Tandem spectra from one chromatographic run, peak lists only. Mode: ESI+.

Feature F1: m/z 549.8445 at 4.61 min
data = {
    549.844: 100,
    540.836: 7,
    507.313: 4,
    507.818: 4,
    498.814: 4,
    541.341: 4,
    498.307: 3,
    541.846: 3,
    279.174: 3,
    320.210: 3,
    542.861: 2,
    280.099: 2,
    189.097: 2,
    321.713: 2
}

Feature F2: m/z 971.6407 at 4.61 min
data = {
    971.643: 100,
    969.629: 2,
    549.836: 2,
    605.889: 2,
    188.105: 2,
    494.304: 2,
    833.493: 2,
    668.904: 1,
    558.343: 1,
    660.923: 1,
    321.230: 1,
    550.852: 1,
    550.348: 1,
    155.084: 1
}

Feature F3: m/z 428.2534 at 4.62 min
data = {
    428.254: 100,
    133.093: 9,
    425.242: 6,
    426.249: 6,
    177.122: 5,
    144.086: 5,
    425.744: 5,
    145.024: 3,
    150.103: 3,
    268.184: 3,
    196.097: 3,
    180.108: 3,
    221.146: 2,
    391.211: 2
}

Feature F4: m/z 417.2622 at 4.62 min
data = {
    133.094: 100,
    177.120: 71,
    255.171: 37,
    221.153: 34,
    144.087: 34,
    159.099: 31,
    198.148: 27,
    287.193: 22,
    150.101: 20,
    131.078: 18,
    242.165: 18,
    120.085: 14,
    102.074: 14,
    156.100: 13
}

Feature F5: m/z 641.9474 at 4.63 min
data = {
    377.768: 100,
    255.173: 94,
    310.710: 88,
    323.719: 59,
    297.702: 55,
    379.254: 49,
    268.181: 48,
    335.238: 48,
    242.163: 47,
    378.270: 44,
    420.296: 40,
    324.221: 37,
    366.247: 35,
    311.209: 33
}

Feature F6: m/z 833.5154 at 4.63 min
data = {
    833.515: 100,
    605.384: 2,
    609.895: 2,
    133.093: 2,
    550.347: 1,
    509.324: 1,
    494.311: 1,
    392.182: 1,
    557.842: 1,
    280.207: 1,
    577.233: 1,
    143.128: 1,
    553.395: 1,
    273.194: 1
}

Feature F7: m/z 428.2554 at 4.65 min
data = {
    428.255: 100,
    144.087: 6,
    425.748: 6,
    426.252: 5,
    268.185: 5,
    120.090: 5,
    261.173: 4,
    255.173: 4,
    176.116: 4,
    221.155: 4,
    180.113: 4,
    379.255: 4,
    377.781: 4,
    150.100: 4
}

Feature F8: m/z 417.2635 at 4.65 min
data = {
    133.094: 100,
    177.121: 65,
    198.146: 51,
    159.100: 34,
    144.088: 29,
    170.118: 28,
    150.101: 23,
    242.164: 22,
    221.152: 21,
    134.098: 19,
    176.118: 19,
    157.109: 18,
    169.109: 18,
    255.171: 17
}

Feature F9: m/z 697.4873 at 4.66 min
data = {
    310.712: 100,
    433.306: 87,
    390.777: 74,
    366.247: 72,
    433.808: 71,
    434.799: 69,
    297.705: 65,
    323.720: 59,
    379.259: 55,
    242.165: 48,
    391.280: 48,
    255.174: 46,
    475.838: 35,
    688.482: 34
}

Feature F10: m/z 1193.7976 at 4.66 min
data = {
    1193.798: 100,
    605.385: 2,
    1154.803: 2,
    661.425: 2,
    1172.801: 2,
    605.895: 2,
    549.850: 2,
    550.359: 1,
    662.423: 1,
    672.646: 1,
    1071.762: 1,
    1145.362: 1,
    613.375: 1,
    398.270: 1
}

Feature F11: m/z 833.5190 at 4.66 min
data = {
    833.517: 100,
    661.929: 8,
    549.849: 6,
    133.100: 5,
    239.122: 4,
    608.873: 4,
    152.115: 4,
    376.264: 4,
    495.306: 4,
    239.174: 3,
    229.164: 3,
    663.938: 3,
    550.355: 3,
    254.120: 3
}

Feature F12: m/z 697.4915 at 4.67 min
data = {
    310.713: 100,
    379.260: 69,
    255.176: 67,
    433.310: 64,
    366.253: 59,
    297.705: 53,
    323.722: 50,
    390.782: 47,
    433.809: 39,
    242.166: 34,
    434.797: 34,
    392.269: 33,
    379.762: 32,
    447.808: 32
}

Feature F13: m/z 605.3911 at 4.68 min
data = {
    605.390: 100,
    596.385: 6,
    136.084: 3,
    287.192: 3,
    375.767: 3,
    598.396: 3,
    333.221: 3,
    596.885: 3,
    562.865: 2,
    266.168: 2,
    229.176: 2,
    563.354: 2,
    376.255: 2,
    376.746: 2
}

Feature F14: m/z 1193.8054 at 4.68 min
data = {
    1193.806: 100,
    661.423: 4,
    660.932: 3,
    1154.803: 3,
    549.855: 3,
    605.902: 2,
    1155.817: 2,
    1172.832: 2,
    1153.829: 2,
    1191.786: 2,
    605.382: 2,
    550.888: 1,
    880.226: 1,
    593.291: 1
}

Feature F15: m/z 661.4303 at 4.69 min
data = {
    661.431: 100,
    658.414: 7,
    653.929: 7,
    659.411: 5,
    659.917: 5,
    335.216: 5,
    654.942: 4,
    323.737: 4,
    321.699: 4,
    346.232: 4,
    388.765: 4,
    389.261: 4,
    308.699: 4,
    555.592: 4
}

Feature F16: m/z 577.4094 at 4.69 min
data = {
    189.135: 100,
    143.126: 62,
    189.080: 50,
    129.111: 31,
    132.110: 31,
    120.089: 30,
    329.680: 24,
    183.167: 23,
    126.064: 22,
    281.184: 21,
    157.108: 21,
    190.137: 20,
    215.153: 20,
    171.124: 19
}

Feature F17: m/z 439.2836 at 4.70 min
data = {
    133.096: 100,
    177.124: 87,
    144.087: 52,
    221.152: 29,
    437.270: 23,
    102.078: 18,
    166.098: 17,
    261.145: 14,
    331.197: 13,
    435.247: 13,
    120.089: 13,
    188.121: 13,
    134.102: 11,
    315.194: 11
}

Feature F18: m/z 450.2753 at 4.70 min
data = {
    450.275: 100,
    177.124: 11,
    447.267: 10,
    447.769: 9,
    144.087: 5,
    233.087: 5,
    321.144: 4,
    133.095: 4,
    425.253: 4,
    448.270: 3,
    166.101: 3,
    218.114: 3,
    189.056: 3,
    251.094: 3
}

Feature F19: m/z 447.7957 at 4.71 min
data = {
    177.125: 100,
    144.086: 94,
    133.095: 86,
    233.085: 73,
    196.102: 50,
    277.113: 42,
    166.100: 41,
    251.099: 34,
    425.249: 33,
    207.068: 28,
    221.152: 27,
    189.058: 27,
    145.028: 25,
    218.113: 24
}

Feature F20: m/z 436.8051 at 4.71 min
data = {
    133.096: 100,
    177.125: 61,
    124.088: 19,
    221.156: 16,
    102.074: 16,
    144.086: 16,
    166.105: 15,
    155.112: 13,
    420.260: 12,
    146.105: 11,
    159.105: 10,
    279.173: 10,
    391.215: 10,
    175.109: 10
}

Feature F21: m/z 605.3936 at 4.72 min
data = {
    605.394: 100,
    562.873: 8,
    596.889: 4,
    596.390: 4,
    124.085: 3,
    240.148: 3,
    375.751: 3,
    334.717: 3,
    321.702: 3,
    333.232: 3,
    598.377: 3,
    287.199: 2,
    376.263: 2,
    215.153: 2
}

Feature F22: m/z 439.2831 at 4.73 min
data = {
    133.096: 100,
    177.124: 69,
    144.089: 30,
    437.269: 27,
    236.136: 21,
    156.087: 19,
    175.108: 19,
    435.256: 18,
    287.164: 17,
    303.191: 16,
    420.173: 15,
    120.089: 15,
    378.119: 14,
    102.075: 13
}

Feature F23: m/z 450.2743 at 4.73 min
data = {
    450.273: 100,
    120.088: 13,
    447.761: 12,
    177.123: 11,
    133.097: 9,
    188.086: 8,
    221.150: 5,
    144.090: 5,
    447.269: 4,
    233.085: 4,
    159.104: 4,
    136.086: 4,
    284.155: 4,
    328.175: 4
}

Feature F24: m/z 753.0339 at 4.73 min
data = {
    379.263: 100,
    310.716: 82,
    297.707: 74,
    446.323: 72,
    323.725: 70,
    392.270: 62,
    744.026: 62,
    421.789: 61,
    447.804: 57,
    366.253: 55,
    488.850: 51,
    744.521: 50,
    446.821: 40,
    489.349: 40
}

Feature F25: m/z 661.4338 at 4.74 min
data = {
    661.435: 100,
    618.919: 4,
    321.706: 3,
    308.699: 3,
    334.711: 3,
    390.256: 3,
    652.420: 3,
    659.915: 3,
    182.095: 3,
    654.919: 3,
    255.173: 3,
    568.825: 3,
    431.311: 2,
    658.408: 2
}

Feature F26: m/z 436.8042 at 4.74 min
data = {
    133.095: 100,
    177.122: 79,
    144.087: 53,
    173.143: 43,
    102.075: 42,
    207.067: 41,
    378.125: 39,
    146.107: 38,
    197.115: 38,
    305.172: 38,
    379.128: 35,
    283.084: 34,
    110.078: 33,
    181.055: 32
}

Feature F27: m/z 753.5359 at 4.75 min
data = {
    446.320: 100,
    310.714: 99,
    366.253: 74,
    255.177: 69,
    379.260: 68,
    446.823: 68,
    297.707: 61,
    488.850: 61,
    434.802: 60,
    744.529: 59,
    744.029: 57,
    421.790: 55,
    323.724: 52,
    447.809: 50
}

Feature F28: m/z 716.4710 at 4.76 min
data = {
    716.470: 100,
    444.300: 6,
    432.782: 5,
    444.812: 4,
    549.858: 3,
    419.773: 3,
    391.260: 3,
    699.473: 3,
    550.342: 3,
    215.149: 3,
    295.689: 3,
    699.991: 3,
    700.472: 3,
    445.786: 3
}

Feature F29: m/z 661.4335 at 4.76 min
data = {
    661.436: 100,
    388.766: 7,
    618.905: 7,
    653.922: 6,
    390.260: 6,
    334.719: 5,
    658.419: 5,
    377.238: 4,
    659.412: 4,
    431.292: 4,
    308.702: 4,
    348.233: 4,
    403.260: 4,
    346.234: 4
}

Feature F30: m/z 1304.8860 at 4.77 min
data = {
    1304.887: 100,
    716.469: 5,
    772.026: 3,
    1265.876: 3,
    716.976: 3,
    660.932: 3,
    772.527: 3,
    661.413: 3,
    1302.689: 3,
    1265.923: 2,
    693.507: 2,
    574.171: 2,
    1004.583: 2,
    329.188: 2
}

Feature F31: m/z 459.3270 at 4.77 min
data = {
    133.096: 100,
    177.125: 64,
    144.086: 41,
    124.089: 19,
    102.076: 17,
    221.153: 16,
    166.100: 9,
    457.759: 9,
    375.220: 8,
    155.111: 8,
    391.223: 8,
    393.237: 8,
    199.109: 8,
    178.130: 7
}

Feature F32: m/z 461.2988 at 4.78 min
data = {
    133.096: 100,
    177.125: 88,
    144.087: 34,
    221.153: 32,
    124.090: 18,
    134.097: 16,
    166.102: 16,
    102.076: 15,
    175.109: 14,
    265.181: 13,
    287.164: 12,
    435.248: 12,
    199.109: 10,
    419.264: 10
}

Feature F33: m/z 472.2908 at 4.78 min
data = {
    472.290: 100,
    469.280: 8,
    133.096: 7,
    177.126: 6,
    469.783: 5,
    144.089: 4,
    470.779: 2,
    233.083: 2,
    277.114: 2,
    470.280: 2,
    166.101: 2,
    221.153: 2,
    447.264: 2,
    189.057: 1
}

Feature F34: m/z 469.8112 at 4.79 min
data = {
    177.125: 100,
    133.096: 60,
    221.153: 53,
    166.101: 37,
    240.129: 29,
    233.086: 28,
    144.087: 25,
    447.263: 25,
    218.113: 23,
    277.114: 23,
    251.096: 21,
    321.148: 20,
    124.089: 19,
    134.100: 18
}

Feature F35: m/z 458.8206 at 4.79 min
data = {
    133.096: 100,
    177.124: 79,
    144.087: 24,
    124.088: 19,
    221.157: 17,
    166.102: 17,
    102.076: 16,
    185.178: 13,
    305.175: 12,
    175.111: 10,
    146.104: 9,
    331.192: 9,
    393.228: 9,
    131.080: 8
}

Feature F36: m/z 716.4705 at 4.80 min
data = {
    716.471: 100,
    444.306: 5,
    390.247: 5,
    699.479: 5,
    390.748: 3,
    377.243: 3,
    433.312: 3,
    707.475: 3,
    710.497: 3,
    321.708: 2,
    444.801: 2,
    432.783: 2,
    235.159: 2,
    660.953: 2
}

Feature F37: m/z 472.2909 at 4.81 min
data = {
    472.290: 100,
    469.280: 14,
    133.095: 11,
    347.193: 10,
    469.785: 7,
    177.124: 6,
    251.100: 4,
    240.130: 3,
    277.111: 3,
    144.086: 3,
    348.199: 3,
    189.058: 3,
    221.151: 3,
    120.088: 3
}

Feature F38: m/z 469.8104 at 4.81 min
data = {
    347.194: 100,
    133.095: 88,
    144.087: 74,
    240.128: 58,
    177.125: 50,
    124.090: 41,
    345.207: 39,
    287.163: 37,
    166.101: 35,
    233.085: 34,
    129.112: 31,
    284.161: 29,
    419.253: 25,
    301.183: 25
}

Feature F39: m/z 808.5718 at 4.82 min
data = {
    366.253: 100,
    297.706: 91,
    379.263: 81,
    501.862: 71,
    799.568: 66,
    434.800: 60,
    310.714: 59,
    323.723: 59,
    800.070: 57,
    353.243: 56,
    503.348: 53,
    800.574: 52,
    502.359: 52,
    311.216: 50
}

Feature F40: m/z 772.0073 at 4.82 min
data = {
    772.009: 100,
    755.520: 7,
    755.030: 5,
    321.705: 5,
    500.349: 5,
    406.767: 4,
    765.541: 4,
    322.227: 4,
    457.802: 4,
    712.982: 4,
    500.852: 4,
    744.028: 4,
    351.728: 3,
    766.512: 3
}

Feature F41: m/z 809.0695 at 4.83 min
data = {
    800.066: 100,
    310.715: 99,
    366.251: 91,
    501.859: 78,
    799.561: 78,
    379.261: 76,
    297.705: 76,
    434.800: 67,
    379.766: 65,
    353.244: 58,
    421.790: 55,
    490.336: 52,
    502.361: 50,
    408.781: 48
}

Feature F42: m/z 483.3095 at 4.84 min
data = {
    177.124: 100,
    133.095: 98,
    144.086: 42,
    221.153: 35,
    166.101: 27,
    124.088: 21,
    481.288: 18,
    102.074: 13,
    331.198: 12,
    375.227: 12,
    155.110: 12,
    199.109: 12,
    178.127: 12,
    480.286: 11
}

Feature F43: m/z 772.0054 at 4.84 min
data = {
    772.005: 100,
    457.316: 6,
    755.520: 5,
    377.248: 4,
    335.211: 4,
    499.847: 4,
    432.779: 4,
    514.351: 4,
    229.167: 3,
    242.168: 3,
    321.704: 3,
    364.238: 3,
    500.343: 3,
    406.760: 3
}

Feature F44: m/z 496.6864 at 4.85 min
data = {
    494.303: 100,
    494.804: 43,
    160.056: 2
}

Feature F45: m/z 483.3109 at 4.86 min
data = {
    133.095: 100,
    177.124: 72,
    144.087: 35,
    102.075: 17,
    166.100: 17,
    134.098: 12,
    221.153: 12,
    124.088: 11,
    481.295: 10,
    155.110: 9,
    375.221: 8,
    188.114: 8,
    479.277: 7,
    435.246: 7
}

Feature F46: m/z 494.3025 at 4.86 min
data = {
    494.303: 100,
    491.294: 7,
    133.095: 5,
    491.794: 5,
    177.124: 5,
    144.086: 5,
    492.293: 2,
    189.054: 1,
    233.086: 1,
    196.099: 1,
    277.111: 1,
    166.101: 1,
    492.791: 1,
    469.776: 1
}

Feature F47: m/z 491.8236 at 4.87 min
data = {
    133.095: 100,
    177.124: 70,
    144.086: 59,
    166.102: 36,
    469.278: 25,
    221.151: 18,
    188.113: 15,
    233.084: 14,
    262.142: 13,
    218.111: 12,
    240.126: 10,
    124.088: 10,
    196.098: 9,
    210.126: 9
}

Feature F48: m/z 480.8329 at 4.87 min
data = {
    133.095: 100,
    177.123: 61,
    144.087: 38,
    221.153: 28,
    102.074: 19,
    124.090: 17,
    479.278: 11,
    175.107: 10,
    309.209: 10,
    303.160: 10,
    120.089: 10,
    166.100: 10,
    261.144: 9,
    155.113: 9
}

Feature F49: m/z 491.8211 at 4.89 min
data = {
    133.095: 100,
    177.123: 74,
    144.086: 33,
    166.102: 31,
    321.142: 22,
    221.148: 20,
    218.115: 19,
    229.170: 17,
    178.129: 15,
    196.098: 14,
    120.091: 13,
    233.085: 13,
    102.075: 13,
    303.149: 13
}

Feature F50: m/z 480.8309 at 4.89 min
data = {
    177.122: 100,
    133.095: 90,
    144.086: 39,
    155.109: 30,
    166.099: 28,
    221.152: 25,
    479.275: 25,
    345.196: 22,
    102.076: 22,
    120.088: 21,
    110.077: 20,
    331.193: 18,
    207.127: 18,
    131.082: 16
}

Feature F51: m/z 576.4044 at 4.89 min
data = {
    400.282: 100,
    323.722: 64,
    255.175: 59,
    401.279: 55,
    242.169: 53,
    268.185: 50,
    438.299: 50,
    112.083: 50,
    310.713: 45,
    379.260: 42,
    261.177: 41,
    355.913: 40,
    428.972: 40,
    290.201: 39
}

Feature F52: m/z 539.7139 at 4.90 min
data = {
    364.253: 100,
    310.714: 93,
    255.177: 89,
    363.260: 89,
    391.948: 75,
    268.187: 67,
    164.117: 67,
    323.722: 62,
    401.277: 61,
    297.705: 59,
    392.270: 59,
    138.100: 54,
    379.262: 54,
    392.936: 53
}

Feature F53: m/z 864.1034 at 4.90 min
data = {
    855.599: 100,
    379.258: 78,
    855.101: 78,
    366.252: 74,
    310.712: 72,
    297.706: 65,
    856.102: 63,
    557.396: 59,
    421.787: 58,
    434.798: 57,
    557.898: 52,
    490.334: 51,
    366.754: 49,
    447.803: 47
}

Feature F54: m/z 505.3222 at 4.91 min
data = {
    133.094: 100,
    177.123: 65,
    144.086: 38,
    221.150: 24,
    166.099: 20,
    155.108: 17,
    102.074: 16,
    131.077: 11,
    255.174: 10,
    268.182: 9,
    242.167: 9,
    124.085: 9,
    364.248: 9,
    243.133: 8
}

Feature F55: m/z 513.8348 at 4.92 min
data = {
    133.094: 100,
    144.086: 98,
    177.122: 72,
    166.100: 41,
    221.150: 26,
    188.113: 18,
    277.111: 17,
    233.083: 15,
    331.194: 12,
    240.124: 11,
    178.125: 9,
    262.139: 9,
    218.110: 8,
    210.128: 8
}

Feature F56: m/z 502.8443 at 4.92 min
data = {
    133.094: 100,
    177.122: 79,
    144.086: 38,
    102.074: 19,
    221.151: 19,
    255.174: 17,
    166.099: 16,
    268.183: 15,
    124.087: 14,
    364.249: 12,
    354.917: 12,
    336.724: 10,
    323.720: 9,
    326.232: 9
}

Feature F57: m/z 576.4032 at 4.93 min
data = {
    255.175: 100,
    400.282: 86,
    310.710: 77,
    438.299: 71,
    401.276: 68,
    242.167: 64,
    366.250: 57,
    364.250: 53,
    379.259: 48,
    268.182: 48,
    318.886: 48,
    323.720: 47,
    336.729: 44,
    428.970: 41
}

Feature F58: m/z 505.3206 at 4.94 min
data = {
    133.094: 100,
    177.122: 65,
    144.085: 37,
    221.150: 17,
    242.166: 15,
    102.074: 12,
    166.098: 12,
    310.712: 11,
    268.184: 9,
    255.172: 9,
    131.078: 9,
    134.095: 9,
    178.126: 8,
    354.919: 7
}

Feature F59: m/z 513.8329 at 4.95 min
data = {
    133.094: 100,
    177.122: 80,
    166.099: 53,
    144.085: 49,
    196.096: 31,
    221.150: 29,
    233.079: 20,
    131.078: 18,
    218.112: 18,
    240.124: 18,
    124.087: 16,
    277.110: 16,
    331.192: 15,
    262.139: 14
}

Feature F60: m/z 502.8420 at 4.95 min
data = {
    133.094: 100,
    177.122: 73,
    255.173: 41,
    310.709: 27,
    323.719: 24,
    144.084: 22,
    326.228: 21,
    268.182: 20,
    124.088: 19,
    102.074: 18,
    221.149: 18,
    327.225: 17,
    354.918: 16,
    311.215: 15
}

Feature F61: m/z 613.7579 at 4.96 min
data = {
    437.307: 100,
    438.299: 70,
    310.712: 66,
    401.273: 64,
    392.931: 63,
    379.255: 61,
    364.247: 58,
    255.172: 57,
    355.907: 54,
    242.163: 49,
    268.180: 43,
    465.656: 43,
    297.700: 41,
    138.099: 39
}

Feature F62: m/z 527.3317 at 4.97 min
data = {
    133.093: 100,
    177.121: 73,
    144.085: 41,
    166.098: 25,
    221.149: 22,
    155.106: 13,
    102.073: 13,
    188.113: 8,
    287.159: 8,
    265.180: 8,
    178.125: 8,
    229.164: 8,
    525.312: 7,
    131.077: 7
}

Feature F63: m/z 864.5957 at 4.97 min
data = {
    366.247: 100,
    310.710: 96,
    855.587: 94,
    855.086: 94,
    379.256: 81,
    434.790: 75,
    297.701: 68,
    557.886: 68,
    557.385: 63,
    514.860: 58,
    856.089: 56,
    421.784: 54,
    366.750: 54,
    435.293: 54
}

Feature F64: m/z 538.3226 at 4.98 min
data = {
    538.325: 100,
    144.085: 4,
    535.314: 4,
    535.817: 4,
    133.093: 4,
    177.121: 3,
    166.098: 2,
    536.320: 2,
    255.172: 2,
    401.269: 1,
    310.709: 1,
    221.150: 1,
    392.268: 1,
    364.247: 1
}

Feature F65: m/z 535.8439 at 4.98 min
data = {
    133.093: 100,
    144.085: 91,
    177.122: 82,
    166.098: 53,
    221.149: 29,
    188.112: 19,
    210.126: 16,
    178.123: 14,
    513.297: 14,
    265.180: 13,
    233.081: 11,
    364.250: 11,
    218.110: 11,
    323.718: 11
}

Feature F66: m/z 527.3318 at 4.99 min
data = {
    133.093: 100,
    177.121: 80,
    144.085: 49,
    166.098: 23,
    221.149: 16,
    102.074: 11,
    155.106: 9,
    287.160: 8,
    134.097: 7,
    124.087: 7,
    146.101: 6,
    525.311: 5,
    131.076: 5,
    188.113: 5
}

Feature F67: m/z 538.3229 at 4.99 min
data = {
    538.324: 100,
    133.094: 4,
    144.084: 4,
    177.121: 4,
    535.815: 4,
    535.314: 3,
    166.098: 2,
    363.254: 1,
    536.316: 1,
    221.149: 1,
    255.170: 1,
    401.269: 1,
    188.112: 1,
    323.716: 1
}

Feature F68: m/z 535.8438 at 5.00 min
data = {
    133.093: 100,
    177.121: 83,
    144.084: 53,
    166.097: 38,
    221.147: 30,
    188.112: 20,
    277.109: 17,
    364.244: 14,
    210.126: 10,
    262.136: 10,
    233.079: 10,
    379.255: 9,
    255.170: 9,
    240.125: 9
}

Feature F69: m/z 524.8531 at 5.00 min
data = {
    133.093: 100,
    177.121: 61,
    144.084: 43,
    102.073: 17,
    221.148: 17,
    166.097: 15,
    155.108: 11,
    124.087: 10,
    175.105: 8,
    523.300: 7,
    188.112: 6,
    146.100: 5,
    375.217: 5,
    199.103: 5
}

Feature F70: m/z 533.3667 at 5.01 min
data = {
    133.093: 100,
    144.084: 76,
    177.121: 67,
    166.098: 33,
    221.149: 21,
    262.138: 15,
    188.113: 14,
    240.122: 13,
    124.087: 12,
    513.301: 11,
    513.803: 9,
    218.108: 9,
    265.179: 9,
    277.109: 8
}

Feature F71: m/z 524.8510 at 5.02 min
data = {
    133.092: 100,
    177.120: 67,
    144.084: 26,
    102.072: 20,
    166.098: 17,
    221.148: 12,
    155.105: 12,
    124.087: 10,
    131.078: 8,
    523.291: 7,
    305.170: 7,
    146.102: 6,
    479.261: 6,
    375.220: 6
}

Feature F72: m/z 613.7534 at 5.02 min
data = {
    310.709: 100,
    438.295: 95,
    437.302: 94,
    401.267: 81,
    323.717: 65,
    465.988: 65,
    475.652: 63,
    242.160: 62,
    465.652: 61,
    355.906: 54,
    364.245: 54,
    138.098: 53,
    255.170: 49,
    437.970: 49
}

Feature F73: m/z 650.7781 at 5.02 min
data = {
    474.659: 100,
    474.326: 86,
    310.707: 77,
    401.269: 74,
    438.295: 74,
    484.327: 63,
    379.252: 60,
    366.245: 59,
    392.930: 59,
    138.099: 54,
    355.907: 51,
    297.699: 51,
    475.655: 50,
    323.716: 50
}

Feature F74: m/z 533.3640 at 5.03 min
data = {
    133.092: 100,
    144.083: 67,
    177.120: 65,
    166.098: 38,
    221.148: 24,
    188.112: 21,
    218.110: 18,
    262.136: 17,
    240.123: 14,
    102.073: 13,
    347.184: 12,
    309.211: 12,
    375.220: 11,
    283.190: 10
}

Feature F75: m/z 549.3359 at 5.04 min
data = {
    133.091: 100,
    177.118: 73,
    144.081: 41,
    166.095: 26,
    221.145: 20,
    102.072: 12,
    188.108: 8,
    155.103: 8,
    134.094: 7,
    178.121: 6,
    124.085: 5,
    146.099: 5,
    175.101: 5,
    131.075: 5
}

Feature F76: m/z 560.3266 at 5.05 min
data = {
    560.328: 100,
    133.091: 4,
    557.819: 4,
    144.082: 3,
    557.319: 3,
    177.117: 3,
    166.095: 2,
    558.318: 1,
    188.109: 1,
    221.145: 1,
    558.821: 1
}

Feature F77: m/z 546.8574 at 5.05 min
data = {
    133.091: 100,
    177.118: 76,
    144.082: 34,
    166.095: 22,
    221.145: 16,
    155.103: 14,
    102.071: 13,
    124.085: 11,
    146.098: 9,
    188.108: 8,
    134.094: 7,
    131.074: 7,
    265.172: 6,
    331.184: 5
}

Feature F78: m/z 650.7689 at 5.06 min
data = {
    474.655: 100,
    474.317: 90,
    401.262: 79,
    438.287: 77,
    310.703: 75,
    379.247: 67,
    392.255: 59,
    430.286: 57,
    475.313: 53,
    445.970: 52,
    355.902: 51,
    434.785: 50,
    138.096: 49,
    392.926: 49
}

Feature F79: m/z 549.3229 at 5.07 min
data = {
    133.087: 100,
    177.113: 68,
    144.078: 46,
    166.090: 21,
    221.140: 15,
    102.069: 11,
    178.117: 11,
    188.104: 9,
    155.099: 9,
    124.081: 9,
    134.091: 7,
    146.095: 6,
    175.099: 6,
    131.072: 6
}

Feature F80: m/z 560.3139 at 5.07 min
data = {
    560.314: 100,
    133.087: 6,
    177.113: 5,
    144.078: 4,
    557.803: 3,
    557.306: 3,
    166.091: 2,
    558.307: 2,
    221.139: 1,
    188.104: 1,
    178.116: 1,
    175.099: 1,
    134.092: 1,
    558.806: 1
}

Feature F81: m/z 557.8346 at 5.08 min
data = {
    133.087: 100,
    177.113: 77,
    144.078: 62,
    166.091: 37,
    221.139: 30,
    188.104: 18,
    102.069: 16,
    124.081: 12,
    240.112: 10,
    233.072: 9,
    146.094: 8,
    134.090: 8,
    265.163: 8,
    419.226: 8
}

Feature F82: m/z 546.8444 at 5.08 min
data = {
    133.087: 100,
    177.113: 60,
    144.078: 31,
    221.140: 17,
    102.069: 15,
    166.090: 13,
    124.083: 11,
    155.100: 10,
    178.116: 10,
    188.104: 8,
    134.090: 6,
    265.166: 6,
    545.283: 6,
    391.198: 5
}

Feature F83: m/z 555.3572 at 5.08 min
data = {
    133.087: 100,
    144.078: 74,
    177.113: 70,
    166.091: 37,
    221.142: 27,
    188.101: 21,
    199.094: 12,
    391.193: 11,
    124.082: 11,
    178.119: 11,
    331.174: 10,
    277.100: 10,
    265.167: 9,
    102.069: 9
}

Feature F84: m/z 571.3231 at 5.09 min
data = {
    133.084: 100,
    177.109: 71,
    144.075: 58,
    221.134: 30,
    166.087: 28,
    188.100: 12,
    102.067: 10,
    155.096: 9,
    569.307: 9,
    131.069: 9,
    178.112: 8,
    124.079: 7,
    134.088: 7,
    331.168: 6
}

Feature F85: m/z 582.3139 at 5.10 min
data = {
    582.315: 100,
    144.075: 4,
    133.084: 4,
    177.109: 3,
    579.307: 3,
    579.807: 3,
    166.087: 2,
    188.100: 1,
    580.308: 1,
    221.135: 1,
    580.811: 1
}

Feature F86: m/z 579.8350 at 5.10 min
data = {
    133.085: 100,
    177.109: 83,
    144.075: 77,
    166.088: 56,
    221.135: 32,
    188.100: 25,
    210.112: 10,
    265.160: 9,
    178.113: 8,
    102.066: 7,
    393.203: 7,
    557.295: 6,
    124.080: 6,
    131.070: 6
}

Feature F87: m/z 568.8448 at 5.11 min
data = {
    133.085: 100,
    177.110: 65,
    144.075: 37,
    166.087: 22,
    221.135: 19,
    124.080: 14,
    102.067: 13,
    155.097: 13,
    188.100: 9,
    146.091: 8,
    175.093: 6,
    178.112: 5,
    134.088: 5,
    567.288: 5
}

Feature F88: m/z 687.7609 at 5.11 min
data = {
    511.654: 100,
    475.288: 94,
    438.269: 88,
    511.321: 85,
    512.317: 83,
    401.245: 78,
    392.906: 74,
    434.762: 71,
    429.928: 69,
    482.968: 68,
    355.887: 67,
    483.301: 66,
    310.689: 65,
    438.934: 65
}

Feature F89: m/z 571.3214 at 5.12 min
data = {
    133.084: 100,
    177.109: 69,
    144.074: 45,
    166.086: 22,
    221.134: 19,
    102.067: 14,
    188.099: 8,
    178.112: 8,
    134.088: 7,
    124.079: 7,
    155.096: 7,
    265.158: 7,
    131.068: 6,
    331.164: 6
}

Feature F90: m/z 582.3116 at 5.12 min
data = {
    582.312: 100,
    133.084: 4,
    579.803: 4,
    177.108: 3,
    579.301: 3,
    144.074: 3,
    166.087: 2,
    188.098: 1,
    580.305: 1,
    221.135: 1
}

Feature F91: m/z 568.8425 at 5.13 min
data = {
    133.084: 100,
    177.109: 68,
    144.074: 38,
    166.087: 24,
    221.133: 13,
    102.066: 13,
    155.096: 11,
    124.078: 9,
    146.091: 6,
    188.098: 5,
    265.158: 5,
    567.284: 5,
    134.087: 4,
    331.165: 4
}

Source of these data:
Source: Homo sapiens
Acquired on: maXis
Study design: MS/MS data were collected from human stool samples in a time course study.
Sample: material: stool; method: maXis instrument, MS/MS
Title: Human Stool Study from Human Stool
Keywords: Human, Time Course, Stool
